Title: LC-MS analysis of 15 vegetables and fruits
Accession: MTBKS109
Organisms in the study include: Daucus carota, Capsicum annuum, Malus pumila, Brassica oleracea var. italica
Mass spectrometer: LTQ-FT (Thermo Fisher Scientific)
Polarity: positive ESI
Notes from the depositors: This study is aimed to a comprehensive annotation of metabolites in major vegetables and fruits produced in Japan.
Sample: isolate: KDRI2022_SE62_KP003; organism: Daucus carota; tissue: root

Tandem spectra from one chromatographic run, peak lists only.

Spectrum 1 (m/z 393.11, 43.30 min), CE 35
strong (>30%): 231.05
medium (5-30%): 154.97 184.94 375.11
weak (<5%): 148.94 149.90 303.31 311.18 347.08 357.19 374.32

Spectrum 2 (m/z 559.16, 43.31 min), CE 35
strong (>30%): 515.33 523.51 532.18 541.33
medium (5-30%): 211.01 311.11 378.31 397.35 425.17 461.62 479.31 486.11 497.60 499.15 505.01 514.48 540.26 547.97

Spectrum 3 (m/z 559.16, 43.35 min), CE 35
strong (>30%): 397.28 514.76 529.39 541.26 549.52
medium (5-30%): 311.17 338.65 371.24 379.15 396.27 428.13 471.18 511.38 515.39 523.36 540.24 544.13 550.29

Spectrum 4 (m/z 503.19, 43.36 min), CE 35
strong (>30%): 324.39 325.23 487.12
medium (5-30%): 161.96 174.93 299.17 311.07 312.24 313.14 323.31 339.18 341.29 341.99 343.16 363.72 443.48 461.19 474.83

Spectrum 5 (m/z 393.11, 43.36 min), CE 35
strong (>30%): 231.03
medium (5-30%): 154.96 185.03 339.23 347.16 375.31
weak (<5%): 148.94 149.85 253.06 303.21 321.17 329.09 357.17 374.45 393.21

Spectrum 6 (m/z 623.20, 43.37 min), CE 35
strong (>30%): 305.53 337.11 338.14 548.20 575.17 604.82
medium (5-30%): 207.97 475.97 494.14 500.25 501.12 516.98 547.29 560.05 562.67 577.11 592.57 605.84

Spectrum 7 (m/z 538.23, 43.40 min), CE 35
strong (>30%): 503.93
medium (5-30%): 312.14 324.21 341.09 342.15 359.09 359.96 377.25 503.25
weak (<5%): 193.03 311.13 323.26 329.09 330.03 441.38 494.24 495.43 521.09

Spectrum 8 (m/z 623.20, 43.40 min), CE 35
strong (>30%): 337.16 338.13
medium (5-30%): 305.04 306.09 316.59 323.86 325.28 443.02 444.12 476.30 489.24 548.08 577.14 591.87 596.49 605.12 606.30 613.79

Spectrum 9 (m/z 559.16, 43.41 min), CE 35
strong (>30%): 397.27 514.57 515.37 529.28 541.12
medium (5-30%): 328.00 361.85 367.51 379.35 387.07 396.35 489.04 492.23 513.05 535.29 540.16 543.88 549.48

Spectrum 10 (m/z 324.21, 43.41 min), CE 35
strong (>30%): 268.13
weak (<5%): 212.05

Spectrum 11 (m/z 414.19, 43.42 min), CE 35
strong (>30%): 291.24 309.15 369.01 378.15 396.04 397.24
medium (5-30%): 203.07 240.18 263.11 273.16 290.42 308.41 321.83 324.03 325.11 360.22 385.34 395.32

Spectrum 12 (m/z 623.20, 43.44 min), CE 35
strong (>30%): 337.13 338.04 493.97 575.45 605.23 606.22
medium (5-30%): 220.99 282.76 443.56 471.19 548.33 560.20 566.06 577.07 579.24 587.84 604.59 614.31
